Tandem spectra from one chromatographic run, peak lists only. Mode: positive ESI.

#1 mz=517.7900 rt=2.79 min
418.358[0.05], 417.356[0.30],
416.352[1.00], 398.342[0.05],
273.222[0.09], 256.215[0.04],
255.212[0.16], 163.062[0.03],
161.134[0.08], 145.051[0.09],
127.040[0.06], 115.040[0.07],
97.030[0.06], 85.029[0.03]

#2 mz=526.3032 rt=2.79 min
520.766[0.14], 520.266[0.60],
519.767[1.00], 479.136[0.12],
462.750[0.21], 457.708[0.33],
457.207[0.91], 417.356[0.27],
416.352[0.93], 255.212[0.32],
161.134[0.38], 145.051[0.20],
127.040[0.13], 97.029[0.10]

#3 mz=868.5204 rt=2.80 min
868.506[1.00]

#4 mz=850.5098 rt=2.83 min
850.495[1.00], 850.288[0.01]

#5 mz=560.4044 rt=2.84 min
558.378[1.00], 528.770[0.29],
528.268[0.29], 527.761[0.47],
457.709[0.17], 457.205[0.47],
416.353[0.28], 363.056[0.12],
255.211[0.11], 237.035[0.15],
163.113[0.11], 161.135[0.43],
149.096[0.20], 131.088[0.17]

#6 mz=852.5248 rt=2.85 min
850.494[1.00]

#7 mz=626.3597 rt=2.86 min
624.035[0.35], 623.032[1.00],
622.027[0.06], 559.012[0.04],
542.008[0.04], 541.008[0.10],
540.010[0.04], 478.990[0.04],
477.993[0.03], 456.989[0.03],
416.977[0.02], 331.956[0.02],
133.088[0.03]

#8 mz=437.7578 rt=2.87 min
437.753[0.19], 417.359[0.18],
416.353[0.76], 399.344[0.52],
398.348[1.00], 340.307[0.17],
339.227[0.19], 321.210[0.16],
273.221[0.18], 216.063[0.21],
169.052[0.22], 161.135[0.16],
161.093[0.22], 98.100[0.51]

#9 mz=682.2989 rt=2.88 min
623.212[0.05], 403.140[0.03],
222.087[0.11], 221.082[1.00],
208.069[0.02], 207.067[0.29],
179.071[0.12], 177.056[0.04],
175.042[0.03], 147.045[0.10]

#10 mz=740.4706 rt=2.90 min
723.449[0.21], 722.446[0.56],
597.322[0.14], 416.349[0.09],
273.224[0.14], 256.216[0.23],
255.212[1.00], 163.062[0.09],
161.134[0.22], 147.119[0.08],
145.051[0.24], 127.039[0.09],
126.128[0.10], 114.093[0.13]

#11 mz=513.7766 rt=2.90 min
513.771[1.00], 505.262[0.11],
504.773[0.08], 449.128[0.10],
442.202[0.16], 417.366[0.08],
416.352[0.34], 273.221[0.08],
255.213[0.31], 173.137[0.08],
162.135[0.07], 161.134[0.24],
105.073[0.09], 97.030[0.12]

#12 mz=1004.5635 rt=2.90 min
578.406[0.27], 435.272[0.35],
417.363[0.34], 416.354[1.00],
398.334[0.44], 383.181[0.20],
259.084[0.19], 255.212[0.70],
229.076[0.20], 211.063[0.22],
163.066[0.19], 145.049[0.19],
115.042[0.36], 114.091[0.20]

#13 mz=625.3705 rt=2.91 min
623.032[0.31], 622.029[1.00],
558.016[0.05], 541.008[0.04],
540.007[0.14], 477.991[0.05],
475.994[0.04], 468.250[0.03],
455.988[0.03], 415.973[0.02],
413.978[0.02], 393.971[0.04]

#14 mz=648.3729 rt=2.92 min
646.387[0.26], 645.855[0.40],
645.349[0.55], 523.268[0.24],
221.142[0.42], 188.106[0.43],
179.116[0.19], 177.112[0.66],
177.060[0.19], 175.092[0.20],
144.080[0.39], 134.092[0.21],
133.086[1.00], 89.060[0.26]

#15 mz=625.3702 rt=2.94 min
623.032[0.29], 622.029[1.00],
593.333[0.03], 558.016[0.05],
541.008[0.04], 540.006[0.13],
477.990[0.06], 475.993[0.03],
468.250[0.04], 455.986[0.03],
415.974[0.02], 413.978[0.03],
393.971[0.04], 331.956[0.02]

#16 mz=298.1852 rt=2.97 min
286.166[0.28], 285.162[1.00],
272.151[0.25], 271.146[0.28],
226.147[0.23], 225.141[0.32],
213.139[0.48], 212.130[0.34],
211.126[0.36], 180.102[0.27],
178.088[0.32], 166.088[0.70],
152.070[0.19], 148.077[0.17]

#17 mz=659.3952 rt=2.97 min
613.328[0.11], 602.021[0.21],
595.335[0.17], 470.276[0.10],
344.170[0.08], 221.140[0.24],
190.087[0.09], 178.115[0.11],
177.112[0.76], 134.090[0.14],
133.087[1.00], 131.074[0.10],
113.063[0.09], 89.061[0.21]

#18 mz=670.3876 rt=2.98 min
670.378[1.00], 667.884[0.05],
667.361[0.06], 634.291[0.04],
633.289[0.10], 509.223[0.09],
508.212[0.14], 401.142[0.11],
283.178[0.04], 221.143[0.04],
177.115[0.12], 166.089[0.04],
133.087[0.16], 89.060[0.06]

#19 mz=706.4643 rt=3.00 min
704.435[1.00], 662.282[0.24],
644.013[0.39], 622.035[0.38],
602.018[0.36], 551.017[0.14],
399.105[0.17], 381.189[0.15],
360.386[0.17], 226.082[0.25],
155.074[0.16]

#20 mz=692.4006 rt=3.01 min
690.398[0.24], 689.877[0.31],
689.391[0.39], 622.036[0.21],
613.339[0.22], 602.021[0.44],
540.004[0.27], 463.247[0.17],
221.143[0.50], 188.104[0.39],
177.112[0.82], 166.090[0.32],
133.088[1.00], 89.061[0.16]

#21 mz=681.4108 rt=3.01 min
613.347[0.05], 569.309[0.05],
419.221[0.06], 331.175[0.07],
309.186[0.06], 283.178[0.13],
221.139[0.33], 221.086[0.05],
178.120[0.08], 177.113[0.84],
175.096[0.07], 144.078[0.06],
133.087[1.00], 89.059[0.13]

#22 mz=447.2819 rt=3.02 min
431.332[0.27], 430.331[1.00],
324.145[0.07], 273.218[0.11],
177.111[0.27], 161.135[0.09],
156.104[0.10], 140.107[0.07],
134.091[0.07], 133.090[0.32],
128.073[0.07], 100.076[0.13],
89.063[0.25], 87.046[0.14]

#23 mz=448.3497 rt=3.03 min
432.338[0.04], 431.336[0.29],
430.331[1.00], 273.221[0.04],
255.212[0.02], 161.135[0.03],
128.072[0.13]

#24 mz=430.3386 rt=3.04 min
412.323[0.09], 274.230[0.06],
273.222[0.28], 256.217[0.06],
255.215[0.19], 161.133[0.28],
156.105[0.05], 147.119[0.06],
140.108[0.14], 129.073[0.05],
128.072[1.00], 128.037[0.05],
119.087[0.06], 100.072[0.10]

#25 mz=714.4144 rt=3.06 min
712.398[0.25], 711.889[0.31],
711.393[0.38], 523.270[0.13],
283.177[0.11], 222.144[0.16],
221.144[0.21], 210.119[0.26],
188.105[0.26], 177.115[0.61],
166.091[0.27], 144.077[0.27],
133.087[1.00], 89.062[0.23]

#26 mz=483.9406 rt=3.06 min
482.260[0.23], 481.929[0.35],
277.098[0.63], 251.083[1.00],
233.070[0.29], 221.142[0.44],
218.103[0.29], 207.056[0.47],
182.059[0.17], 177.114[0.77],
166.095[0.17], 144.081[0.19],
133.088[0.53], 89.061[0.26]

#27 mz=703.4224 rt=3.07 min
644.007[0.23], 602.018[0.11],
569.315[0.11], 551.296[0.09],
479.244[0.09], 430.334[0.13],
375.199[0.13], 283.177[0.30],
222.144[0.11], 221.141[0.34],
177.113[0.73], 133.087[1.00],
131.075[0.09], 89.062[0.17]

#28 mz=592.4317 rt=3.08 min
575.407[0.30], 574.410[1.00],
471.263[0.10], 470.263[0.53],
467.240[0.10], 466.237[0.27],
345.180[0.47], 300.182[0.16],
299.184[0.10], 299.142[0.24],
256.218[0.22], 255.213[0.77],
161.136[0.21], 135.117[0.10]

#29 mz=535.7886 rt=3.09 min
526.757[0.13], 430.366[0.22],
349.985[0.15], 348.978[0.36],
303.987[0.14], 302.990[1.00],
301.983[0.23], 294.945[0.10],
278.991[0.18], 277.099[0.09],
188.075[0.19], 145.054[0.11],
140.146[0.10], 127.041[0.10]

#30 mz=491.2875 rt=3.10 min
481.262[0.18], 474.353[0.19],
393.210[0.17], 375.200[0.18],
283.177[0.19], 277.100[0.19],
251.081[0.38], 221.142[0.20],
207.058[0.16], 196.089[0.21],
177.113[0.85], 144.082[0.21],
133.087[1.00], 89.061[0.37]

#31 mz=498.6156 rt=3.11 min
496.935[0.80], 496.595[0.58],
277.095[0.79], 251.081[0.85],
233.070[0.34], 221.141[0.27],
218.096[0.28], 207.055[0.61],
196.084[0.27], 181.041[0.46],
177.115[0.86], 147.038[0.33],
138.035[0.29], 133.088[1.00]

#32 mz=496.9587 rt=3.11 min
481.259[0.31], 398.345[0.32],
283.177[0.31], 277.095[0.62],
251.083[0.87], 233.076[0.28],
221.141[0.55], 207.057[0.53],
196.088[0.30], 188.105[0.28],
177.113[0.86], 174.073[0.36],
133.088[1.00], 89.062[0.31]

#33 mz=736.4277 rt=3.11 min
733.903[0.41], 733.405[0.20],
622.025[0.25], 283.171[0.24],
265.169[0.18], 221.137[0.34],
188.105[0.25], 181.049[0.20],
177.115[1.00], 166.089[0.19],
134.090[0.23], 133.087[0.94],
131.073[0.20], 89.062[0.31]

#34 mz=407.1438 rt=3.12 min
364.093[0.04], 339.222[0.04],
337.206[0.03], 320.054[0.05],
318.053[0.14], 289.026[0.02],
288.025[0.22], 287.033[0.13],
286.027[1.00], 260.030[0.04],
259.036[0.02], 258.033[0.20],
230.042[0.02]

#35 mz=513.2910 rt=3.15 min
511.607[1.00], 511.279[1.00],
393.212[0.21], 321.119[0.39],
277.095[0.40], 251.081[0.85],
221.137[0.31], 207.056[0.44],
199.093[0.22], 182.057[0.21],
177.113[0.98], 166.094[0.38],
144.078[0.27], 133.087[0.95]

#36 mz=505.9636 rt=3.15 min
481.254[0.14], 479.246[0.13],
437.239[0.14], 283.175[0.12],
251.081[0.21], 221.136[0.22],
196.088[0.15], 188.102[0.13],
177.113[0.91], 174.074[0.15],
152.060[0.13], 144.082[0.19],
133.086[1.00], 89.060[0.19]

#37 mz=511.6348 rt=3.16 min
321.131[0.28], 287.147[0.24],
277.099[0.63], 251.081[0.68],
233.071[0.31], 221.146[0.26],
218.101[0.34], 207.055[0.56],
196.087[0.40], 177.113[0.98],
144.077[0.41], 138.032[0.28],
133.087[1.00], 89.060[0.24]

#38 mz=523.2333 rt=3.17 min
520.773[0.16], 401.156[0.18],
400.157[0.50], 311.138[0.08],
295.118[0.21], 294.112[1.00],
273.159[0.12], 237.119[0.09],
236.109[0.56], 205.100[0.10],
188.073[0.39], 177.112[0.27],
133.088[0.24], 107.051[0.63]

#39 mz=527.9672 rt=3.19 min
527.959[1.00], 526.283[0.34],
525.951[0.37], 283.178[0.13],
277.096[0.16], 251.083[0.23],
233.071[0.16], 221.138[0.14],
207.054[0.19], 177.113[0.52],
175.101[0.12], 166.092[0.16],
138.034[0.11], 133.087[0.58]

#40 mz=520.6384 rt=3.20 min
437.238[0.19], 435.219[0.12],
393.207[0.19], 391.196[0.12],
283.174[0.19], 277.099[0.21],
221.139[0.40], 188.104[0.12],
177.114[0.87], 166.094[0.16],
144.079[0.26], 133.087[1.00],
107.050[0.24], 89.061[0.22]

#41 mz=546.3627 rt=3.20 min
546.355[0.63], 529.349[0.10],
528.343[0.28], 511.331[0.11],
510.334[0.43], 493.325[0.11],
492.320[0.44], 446.316[0.08],
337.250[0.14], 319.242[0.07],
251.085[0.10], 157.081[0.07],
156.078[1.00], 110.072[0.24]

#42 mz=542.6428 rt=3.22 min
540.961[0.99], 540.625[1.00],
277.096[0.18], 251.084[0.21],
233.072[0.14], 232.129[0.14],
221.143[0.21], 218.099[0.15],
210.120[0.18], 188.105[0.15],
177.114[0.61], 144.079[0.25],
133.088[0.72], 89.059[0.13]

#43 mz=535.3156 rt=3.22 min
525.292[0.14], 523.266[0.16],
481.265[0.14], 349.189[0.10],
283.172[0.16], 221.139[0.29],
199.095[0.13], 188.103[0.11],
177.114[1.00], 174.074[0.16],
166.091[0.21], 144.078[0.27],
133.087[0.88], 89.060[0.18]

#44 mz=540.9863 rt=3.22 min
277.094[0.24], 251.080[0.30],
240.115[0.20], 233.074[0.18],
221.140[0.19], 218.101[0.15],
188.106[0.25], 177.113[0.81],
174.073[0.22], 166.089[0.30],
160.048[0.19], 144.078[0.44],
133.086[1.00], 89.062[0.14]

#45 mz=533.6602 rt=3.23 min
525.290[0.19], 437.236[0.15],
331.176[0.13], 283.175[0.13],
221.140[0.29], 199.098[0.14],
196.088[0.12], 188.105[0.11],
177.113[0.83], 175.097[0.14],
174.074[0.16], 144.077[0.15],
133.087[1.00], 89.062[0.35]

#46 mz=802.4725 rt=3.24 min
799.954[0.28], 768.300[0.24],
745.447[0.24], 622.037[0.41],
610.062[0.22], 353.213[0.23],
221.139[0.53], 188.109[0.35],
177.112[0.71], 175.099[0.28],
144.077[0.62], 133.086[1.00],
133.070[0.45], 123.043[0.24]

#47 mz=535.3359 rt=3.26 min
239.149[0.10], 221.140[0.11],
178.120[0.05], 177.115[0.34],
135.090[0.06], 133.087[1.00],
124.083[0.10], 117.090[0.08],
115.079[0.05], 113.063[0.08],
102.069[0.16], 89.061[0.40],
87.046[0.12], 80.054[0.05]

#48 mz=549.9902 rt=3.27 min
525.284[0.13], 419.221[0.12],
393.211[0.09], 375.203[0.09],
283.175[0.15], 251.082[0.09],
221.138[0.20], 199.096[0.14],
188.105[0.09], 177.113[0.63],
166.088[0.09], 144.079[0.15],
133.087[1.00], 89.060[0.17]

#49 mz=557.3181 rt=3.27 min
555.641[0.69], 555.305[0.51],
283.177[0.20], 277.097[0.19],
265.166[0.15], 251.082[0.26],
221.139[0.31], 210.117[0.21],
188.105[0.35], 177.113[0.81],
166.094[0.20], 144.079[0.37],
133.087[1.00], 89.061[0.23]

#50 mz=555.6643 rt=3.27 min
349.178[0.18], 283.172[0.15],
277.096[0.16], 251.078[0.21],
221.139[0.28], 210.121[0.34],
207.057[0.16], 196.086[0.23],
188.104[0.34], 177.113[0.95],
166.093[0.21], 144.079[0.31],
133.087[1.00], 89.060[0.24]

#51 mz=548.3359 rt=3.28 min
422.242[0.18], 299.198[0.14],
298.167[0.12], 297.163[0.09],
283.172[0.14], 221.139[0.17],
199.095[0.10], 177.114[0.66],
175.094[0.09], 134.094[0.09],
133.087[1.00], 131.074[0.13],
89.062[0.44], 87.046[0.09]

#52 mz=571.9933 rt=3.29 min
570.312[0.85], 569.981[0.77],
419.228[0.20], 283.178[0.21],
251.078[0.26], 221.140[0.42],
210.119[0.23], 196.088[0.19],
188.105[0.58], 177.113[0.72],
166.094[0.27], 144.078[0.35],
133.086[1.00], 89.061[0.30]

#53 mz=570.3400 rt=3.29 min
479.245[0.17], 283.175[0.32],
277.099[0.16], 254.142[0.15],
232.132[0.24], 221.141[0.26],
207.054[0.15], 188.105[0.55],
177.114[1.00], 174.073[0.21],
166.093[0.54], 144.079[0.53],
133.087[0.99], 89.061[0.22]

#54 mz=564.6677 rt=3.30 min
525.289[0.13], 479.248[0.10],
437.232[0.11], 391.188[0.12],
283.175[0.17], 221.138[0.29],
188.104[0.17], 177.114[0.77],
175.100[0.09], 174.076[0.11],
166.091[0.13], 144.078[0.19],
133.087[1.00], 89.062[0.39]

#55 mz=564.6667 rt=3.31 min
481.262[0.08], 422.243[0.11],
393.212[0.09], 287.147[0.10],
283.175[0.10], 221.141[0.19],
188.104[0.17], 177.113[0.54],
174.072[0.08], 166.091[0.09],
152.061[0.08], 144.079[0.14],
133.086[1.00], 89.061[0.21]

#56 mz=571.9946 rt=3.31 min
570.304[0.30], 569.978[0.17],
277.100[0.16], 243.121[0.17],
221.140[0.25], 210.120[0.17],
188.105[0.38], 177.114[0.67],
175.098[0.15], 166.091[0.37],
160.046[0.16], 144.077[0.39],
133.087[1.00], 89.060[0.19]

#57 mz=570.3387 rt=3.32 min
481.263[0.17], 419.223[0.12],
349.185[0.11], 283.176[0.23],
251.084[0.20], 243.120[0.15],
232.132[0.16], 221.140[0.44],
188.104[0.24], 177.113[0.92],
166.092[0.19], 144.079[0.18],
133.087[1.00], 89.061[0.23]

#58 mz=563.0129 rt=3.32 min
441.265[0.07], 422.244[0.12],
412.260[0.08], 315.168[0.19],
251.083[0.07], 221.138[0.14],
177.113[0.43], 166.092[0.07],
144.078[0.08], 134.089[0.10],
133.087[1.00], 131.073[0.07],
102.067[0.07], 89.059[0.16]

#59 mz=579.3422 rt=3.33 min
569.310[0.11], 375.200[0.10],
283.176[0.20], 221.140[0.33],
199.096[0.12], 196.087[0.10],
188.103[0.19], 177.113[0.81],
175.095[0.10], 174.072[0.11],
166.090[0.21], 144.080[0.16],
133.087[1.00], 89.061[0.20]

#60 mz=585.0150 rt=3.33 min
569.316[0.18], 558.015[0.43],
283.176[0.20], 277.095[0.14],
251.081[0.17], 232.129[0.16],
221.139[0.30], 188.107[0.56],
177.113[0.79], 175.097[0.14],
166.092[0.42], 144.078[0.55],
133.088[1.00], 89.059[0.31]

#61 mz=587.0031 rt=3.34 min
585.330[0.49], 584.986[0.68],
584.651[0.87], 558.018[0.73],
277.099[0.23], 251.081[0.21],
221.141[0.28], 210.118[0.29],
188.104[0.47], 177.113[1.00],
166.091[0.52], 160.047[0.24],
144.078[0.34], 133.087[0.90]

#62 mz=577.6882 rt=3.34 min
569.306[0.22], 525.279[0.15],
437.234[0.13], 331.171[0.14],
283.180[0.18], 255.211[0.19],
221.140[0.35], 188.105[0.17],
177.113[0.71], 144.079[0.13],
134.090[0.12], 133.087[1.00],
102.070[0.12], 89.063[0.33]

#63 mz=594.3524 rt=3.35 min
468.244[0.16], 437.236[0.14],
425.263[0.21], 301.185[0.23],
300.182[1.00], 299.176[0.52],
287.143[0.12], 283.175[0.25],
221.139[0.14], 178.115[0.15],
177.112[0.69], 144.078[0.17],
133.086[0.77], 89.063[0.13]

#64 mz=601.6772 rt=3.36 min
601.668[1.00], 600.001[0.21],
599.663[0.26], 599.333[0.20],
277.098[0.15], 251.077[0.12],
232.130[0.13], 221.142[0.13],
210.116[0.17], 188.105[0.25],
177.112[0.41], 166.091[0.15],
144.079[0.29], 133.086[0.40]

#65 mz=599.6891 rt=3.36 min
569.316[0.13], 523.274[0.12],
283.177[0.23], 277.097[0.19],
221.139[0.49], 210.117[0.28],
199.100[0.15], 188.104[0.52],
177.113[0.83], 166.092[0.44],
147.037[0.12], 144.079[0.42],
133.088[1.00], 89.061[0.22]

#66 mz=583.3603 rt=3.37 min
569.315[0.12], 558.018[0.32],
525.291[0.09], 481.264[0.11],
393.205[0.22], 283.180[0.12],
221.141[0.18], 178.116[0.12],
177.114[0.65], 146.096[0.08],
133.087[1.00], 102.069[0.17],
89.061[0.37], 87.044[0.12]

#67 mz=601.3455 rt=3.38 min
599.662[0.30], 599.319[0.27],
337.201[0.17], 283.180[0.30],
251.085[0.16], 221.141[0.32],
210.116[0.15], 188.106[0.23],
177.113[0.81], 175.096[0.19],
166.092[0.31], 144.081[0.18],
133.087[1.00], 89.062[0.19]

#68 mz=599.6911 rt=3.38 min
481.254[0.10], 283.172[0.21],
243.120[0.12], 232.132[0.11],
221.136[0.22], 210.118[0.15],
199.097[0.15], 188.103[0.24],
178.117[0.10], 177.113[0.53],
144.082[0.26], 133.087[1.00],
89.063[0.19], 87.048[0.12]

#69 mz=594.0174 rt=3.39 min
569.320[0.07], 419.214[0.06],
393.202[0.06], 283.173[0.08],
239.154[0.11], 221.140[0.12],
199.095[0.07], 177.113[0.71],
175.096[0.13], 174.074[0.09],
166.092[0.10], 133.087[1.00],
131.071[0.08], 89.062[0.38]

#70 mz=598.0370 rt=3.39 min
569.312[0.12], 481.263[0.19],
470.264[0.14], 345.183[0.13],
283.176[0.29], 239.151[0.12],
221.142[0.22], 177.112[0.62],
134.090[0.12], 133.087[1.00],
131.070[0.13], 117.092[0.13],
102.067[0.27], 89.060[0.43]

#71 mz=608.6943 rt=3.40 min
349.184[0.10], 309.193[0.13],
283.175[0.20], 221.140[0.21],
210.118[0.12], 199.094[0.16],
188.106[0.10], 177.112[0.73],
175.096[0.13], 166.092[0.14],
144.079[0.15], 133.088[1.00],
131.073[0.10], 89.059[0.34]

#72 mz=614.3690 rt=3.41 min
569.306[0.12], 375.198[0.13],
321.070[0.11], 287.148[0.10],
283.178[0.23], 251.081[0.12],
221.138[0.26], 210.118[0.29],
196.089[0.13], 188.102[0.16],
177.112[0.72], 166.093[0.28],
144.078[0.31], 133.087[1.00]

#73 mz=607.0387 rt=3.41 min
595.331[0.10], 569.309[0.10],
393.209[0.15], 375.204[0.10],
283.180[0.22], 265.164[0.10],
221.137[0.15], 188.104[0.15],
180.104[0.17], 177.115[1.00],
166.094[0.11], 133.087[0.86],
117.093[0.13], 89.059[0.24]

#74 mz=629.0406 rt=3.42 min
569.313[0.15], 507.276[0.11],
309.193[0.12], 303.146[0.10],
251.082[0.12], 232.128[0.12],
221.141[0.22], 210.118[0.10],
188.102[0.20], 177.114[0.57],
166.090[0.20], 144.077[0.35],
133.088[1.00], 89.059[0.25]

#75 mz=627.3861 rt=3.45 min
625.038[0.24], 624.035[1.00],
578.413[0.09], 542.011[0.14],
480.000[0.08], 435.222[0.06],
419.223[0.09], 394.972[0.06],
283.178[0.09], 239.154[0.06],
177.114[0.16], 177.055[0.08],
133.086[0.42], 89.060[0.12]

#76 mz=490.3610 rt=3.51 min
443.314[0.20], 413.323[0.12],
412.320[0.36], 395.294[0.09],
383.294[0.08], 274.224[0.17],
273.222[1.00], 256.216[0.08],
255.212[0.39], 161.134[0.33],
159.115[0.06], 149.097[0.19],
147.081[0.15], 135.081[0.25]

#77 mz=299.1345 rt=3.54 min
263.108[0.07], 248.085[0.07],
245.097[0.09], 220.091[0.04],
159.081[0.07], 145.065[0.39],
134.066[0.07], 133.066[0.50],
121.066[0.04], 117.068[0.06],
108.056[0.08], 107.050[1.00],
105.071[0.18], 91.047[0.04]

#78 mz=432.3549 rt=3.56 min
416.345[0.06], 415.339[0.25],
414.337[1.00], 396.322[0.02],
273.220[0.08], 255.212[0.04],
161.135[0.04], 112.077[0.12]

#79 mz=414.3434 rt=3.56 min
313.210[0.39], 303.176[0.31],
274.217[0.32], 273.223[0.43],
255.211[0.33], 251.078[0.33],
229.083[0.30], 181.053[0.32],
165.061[0.33], 162.137[0.36],
132.089[0.33], 112.078[1.00],
98.099[0.50], 84.083[0.35]

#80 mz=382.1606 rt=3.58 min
382.155[0.02], 331.219[0.02],
320.088[0.02], 251.114[0.09],
250.113[0.64], 195.047[0.03],
194.052[0.30], 184.045[0.05],
183.053[0.11], 182.051[1.00],
165.026[0.02], 134.045[0.03],
133.973[0.03]

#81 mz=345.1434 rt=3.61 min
204.047[0.03], 203.045[0.27],
202.052[0.11], 201.048[1.00],
193.076[0.06], 183.082[0.03],
167.083[0.08], 166.079[0.66],
165.071[0.25]

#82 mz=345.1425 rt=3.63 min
260.038[0.04], 229.031[0.03],
223.108[0.02], 214.038[0.05],
203.045[0.12], 202.051[0.21],
201.047[1.00], 198.037[0.03],
194.043[0.03], 167.080[0.07],
166.078[0.63], 165.070[0.21],
151.039[0.04], 105.035[0.05]

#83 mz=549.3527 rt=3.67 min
426.271[0.07], 425.266[0.15],
424.259[0.13], 302.191[0.02],
301.187[0.22], 300.183[1.00],
299.176[0.52]

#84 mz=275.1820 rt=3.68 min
260.131[0.27], 242.175[0.22],
241.170[1.00], 240.160[0.42],
227.157[0.57], 226.147[0.81],
225.139[0.75], 212.128[0.27],
211.125[0.37], 198.113[0.25],
197.109[0.23], 164.067[0.19],
136.075[0.35], 110.060[0.38]

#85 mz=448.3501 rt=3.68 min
445.387[0.12], 432.343[0.06],
431.332[0.23], 430.331[1.00],
401.313[0.05], 383.295[0.12],
274.226[0.12], 273.221[0.35],
271.205[0.06], 256.216[0.11],
255.213[0.32], 161.133[0.12],
156.103[0.12], 121.069[0.06]

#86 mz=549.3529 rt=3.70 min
426.270[0.05], 425.266[0.18],
424.259[0.10], 301.187[0.20],
300.183[1.00], 299.176[0.47]

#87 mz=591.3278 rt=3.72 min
468.241[0.05], 467.236[0.30],
466.233[1.00], 465.221[0.04],
464.217[0.08], 406.211[0.03],
300.142[0.08], 299.140[0.40],
297.123[0.03]

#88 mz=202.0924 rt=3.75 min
165.072[0.04], 156.067[0.10],
155.062[0.59], 155.033[0.04],
146.071[0.08], 145.066[1.00],
144.056[0.03], 128.060[0.04],
127.057[0.25], 118.074[0.05],
117.071[0.46], 115.056[0.19],
103.055[0.26], 91.056[0.05]

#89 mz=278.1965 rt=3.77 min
278.194[0.18], 233.134[0.57],
218.111[0.68], 205.102[0.51],
204.094[0.37], 203.089[0.24],
192.093[0.33], 191.087[1.00],
179.087[0.28], 178.079[0.28],
155.087[0.25], 129.072[0.16],
117.071[0.41], 105.071[0.34]

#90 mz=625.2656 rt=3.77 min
623.031[0.32], 622.029[1.00],
558.017[0.05], 541.009[0.04],
540.007[0.14], 477.990[0.06],
475.993[0.04], 455.987[0.03],
415.972[0.03], 413.976[0.02],
393.971[0.03], 331.956[0.02],
325.108[0.05]

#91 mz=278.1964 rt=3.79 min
233.133[0.52], 218.110[0.63],
205.102[0.49], 204.094[0.34],
203.086[0.35], 192.092[0.25],
191.087[1.00], 179.086[0.35],
178.080[0.30], 155.087[0.26],
129.071[0.18], 117.071[0.44],
105.071[0.37], 91.056[0.21]

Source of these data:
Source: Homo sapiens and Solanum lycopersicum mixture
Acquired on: maXis
Study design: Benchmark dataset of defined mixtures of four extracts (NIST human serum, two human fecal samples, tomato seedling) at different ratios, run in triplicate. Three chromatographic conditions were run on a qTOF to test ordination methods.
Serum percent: 20
Material: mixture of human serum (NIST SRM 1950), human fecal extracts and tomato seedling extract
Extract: 70/30 methanol/water, SPE Oasis HLB
Data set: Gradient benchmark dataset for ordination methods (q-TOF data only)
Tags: Non targeted LC-MS/MS, metabolomics, Benchmarking dataset, Gradient benchmarking dataset, Pyramid benchmarking dataset
Repository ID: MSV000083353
